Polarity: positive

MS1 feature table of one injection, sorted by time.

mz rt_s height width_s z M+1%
676.663 990 5.2e1 5 - -
633.593 990 4.0e1 5 - -
647.626 990 3.7e1 5 - -
629.559 990 3.3e1 6 - -
523.500 990 3.2e1 6 - -
601.529 990 3.1e1 12 - -
129.986 990 2.3e1 17 - -
531.379 990 2.0e1 4 - -
678.686 990 5.3e1 7 - -
498.498 990 3.6e1 6 - -
663.658 990 3.6e1 6 - -
651.639 990 3.5e1 5 - -
698.653 990 2.6e1 5 - -
542.558 990 2.5e1 6 - -
492.444 990 2.1e1 3 - -
593.573 991 5.5e1 14 - -
546.498 991 4.5e1 4 1 57
565.533 991 4.1e1 3 - -
714.677 991 3.4e1 8 - -
469.919 991 2.6e1 6 - -
780.565 991 1.9e1 5 - -
526.531 991 6.4e1 7 - -
672.627 991 5.9e1 18 1 36
532.479 991 4.2e1 4 - -
577.537 991 4.0e1 6 - -
589.536 991 3.9e1 5 - -
575.519 991 3.4e1 6 - -
665.678 991 3.1e1 6 - -
716.690 991 3.1e1 7 - -
494.464 991 2.7e1 5 - -
802.781 991 1.7e1 3 - -
524.505 992 7.3e1 4 - -
624.627 992 6.2e1 6 - -
644.608 992 5.6e1 4 - -
539.524 992 3.9e1 6 - -
615.559 992 3.8e1 3 - -
514.533 992 3.1e1 6 - -
545.476 992 2.5e1 5 - -
689.687 992 2.4e1 4 - -
383.284 992 1.8e1 5 - -
495.456 992 1.5e1 6 - -
660.628 992 5.9e1 9 - -
563.527 992 4.7e1 8 - -
702.676 992 4.0e1 4 - -
535.500 992 2.9e1 10 - -
770.828 992 2.4e1 7 - -
682.623 992 2.3e1 4 - -
338.343 992 2.1e1 5 - -
1200.779 992 1.6e1 3 - -
579.560 993 6.9e1 9 - -
666.684 993 5.0e1 5 - -
362.921 993 4.5e1 26 - -
700.649 993 4.2e1 3 - -
706.711 993 2.7e1 6 - -
715.707 993 1.6e1 4 - -
704.692 993 3.8e1 9 - -
684.628 993 3.1e1 4 - -
533.479 993 2.7e1 3 - -
838.846 993 2.2e1 7 - -
671.616 993 2.1e1 6 - -
730.717 993 1.9e1 4 - -
662.647 994 7.2e1 24 - -
664.665 994 5.9e1 7 - -
413.269 994 4.4e1 3 - -
561.508 994 4.2e1 7 - -
566.876 994 3.8e1 4 - -
103.958 994 2.5e1 8 - -
243.941 994 1.4e1 5 - -
186.143 994 1.3e1 4 - -
551.529 994 4.3e1 6 - -
496.483 994 4.2e1 13 - -
494.453 994 3.0e1 5 - -
430.906 995 6.6e1 7 - -
567.555 995 5.6e1 5 - -
534.492 995 5.3e1 3 - -
631.579 995 3.4e1 5 - -
544.484 995 3.1e1 6 - -
571.481 995 2.4e1 6 - -
509.473 995 2.4e1 7 - -
667.663 995 2.2e1 5 - -
486.485 995 2.0e1 5 - -
743.682 995 1.4e1 5 - -
595.595 995 4.3e1 6 - -
647.616 995 3.9e1 10 - -
721.733 995 1.5e1 4 - -
143.954 995 1.2e1 4 - -
633.602 996 4.3e1 10 - -
702.667 996 4.2e1 10 - -
498.487 996 3.8e1 5 - -
547.487 996 3.4e1 5 - -
617.454 996 3.3e1 6 - -
784.734 996 1.3e1 4 - -
660.639 996 6.0e1 5 - -
512.515 996 4.3e1 5 - -
587.524 996 2.6e1 3 - -
139.986 996 1.9e1 7 - -
490.442 996 1.9e1 6 - -
740.669 996 1.6e1 3 - -
707.709 996 1.5e1 5 - -
526.525 997 5.0e1 8 - -
569.575 997 4.0e1 3 - -
469.918 997 3.6e1 3 - -
597.600 997 3.4e1 6 - -
700.668 997 3.2e1 5 - -
487.346 997 2.6e1 6 - -
695.697 997 1.3e1 4 - -
554.551 997 6.9e1 13 - -
676.661 997 5.5e1 10 - -
674.648 997 5.3e1 9 1 65
529.400 997 3.8e1 4 - -
532.488 997 3.7e1 3 - -
506.459 997 2.8e1 3 - -
802.787 997 2.6e1 4 - -
521.473 997 2.6e1 6 - -
217.099 997 1.5e1 7 - -
447.907 997 1.3e1 4 - -
738.674 997 1.2e1 4 - -
115.085 998 3.3e1 9 - -
1006.748 998 1.2e1 5 - -
607.585 999 5.9e1 15 - -
605.573 999 5.4e1 6 - -
565.542 999 4.7e1 9 - -
642.581 999 4.6e1 4 - -
542.539 999 3.4e1 5 - -
661.642 999 3.4e1 6 - -
718.703 999 2.1e1 3 - -
450.379 999 1.2e1 6 - -
595.584 999 4.6e1 5 - -
672.624 999 4.2e1 6 - -
634.872 999 3.1e1 7 - -
570.490 999 2.2e1 4 - -
136.019 999 1.5e1 8 - -
630.583 1000 6.4e1 9 - -
614.548 1000 5.1e1 6 - -
637.633 1000 4.1e1 4 - -
508.484 1000 4.1e1 10 - -
700.653 1000 4.0e1 5 - -
611.603 1000 3.9e1 7 - -
702.851 1000 3.4e1 4 - -
734.764 1000 3.3e1 13 - -
561.517 1000 3.0e1 7 - -
665.665 1000 2.9e1 4 - -
527.526 1000 1.7e1 7 - -
678.673 1000 4.8e1 3 - -
508.474 1000 4.4e1 9 - -
583.589 1000 3.9e1 7 - -
341.264 1000 1.8e1 3 - -
605.898 1000 1.8e1 5 - -
517.440 1000 1.5e1 3 - -
462.843 1000 1.4e1 9 - -
660.630 1001 5.5e1 6 - -
642.589 1001 4.3e1 6 - -
732.707 1001 2.3e1 5 - -
712.664 1001 2.1e1 4 - -
427.306 1001 1.9e1 4 - -
497.477 1001 1.9e1 10 - -
638.634 1001 6.8e1 10 - -
609.598 1001 4.8e1 11 - -
581.573 1001 4.7e1 7 - -
546.489 1001 4.6e1 8 - -
611.187 1001 4.3e1 4 - -
805.556 1001 3.6e1 3 - -
651.666 1001 3.4e1 4 - -
558.494 1001 2.7e1 8 - -
724.675 1001 2.4e1 6 - -
513.516 1001 2.0e1 7 - -
105.955 1001 1.4e1 3 - -
415.277 1002 7.1e1 6 - -
392.287 1002 6.9e1 4 - -
149.022 1002 6.3e1 4 - -
569.580 1002 4.2e1 5 - -
783.567 1002 5.3e1 5 1 68
563.532 1002 4.1e1 10 - -
556.563 1002 3.9e1 4 - -
611.168 1002 3.2e1 6 - -
487.355 1002 2.1e1 5 - -
111.018 1002 2.0e1 5 - -
587.517 1003 2.9e1 4 - -
624.197 1003 2.6e1 5 - -
261.137 1003 1.4e1 5 - -
660.640 1003 5.9e1 5 - -
362.925 1003 5.2e1 7 - -
534.489 1003 4.3e1 6 - -
507.459 1003 2.5e1 9 - -
663.456 1003 1.9e1 7 - -
610.179 1004 5.0e1 6 - -
510.485 1004 4.8e1 12 - -
617.568 1004 4.4e1 14 - -
624.180 1004 3.3e1 5 - -
670.629 1004 3.3e1 4 - -
730.699 1004 2.9e1 6 - -
469.930 1004 2.9e1 7 - -
740.699 1004 2.3e1 5 - -
694.710 1004 2.2e1 5 - -
103.956 1004 2.1e1 7 - -
341.260 1004 1.8e1 7 - -
490.431 1004 1.6e1 4 - -
638.649 1004 6.3e1 3 - -
631.585 1004 4.6e1 18 - -
692.692 1004 4.3e1 10 - -
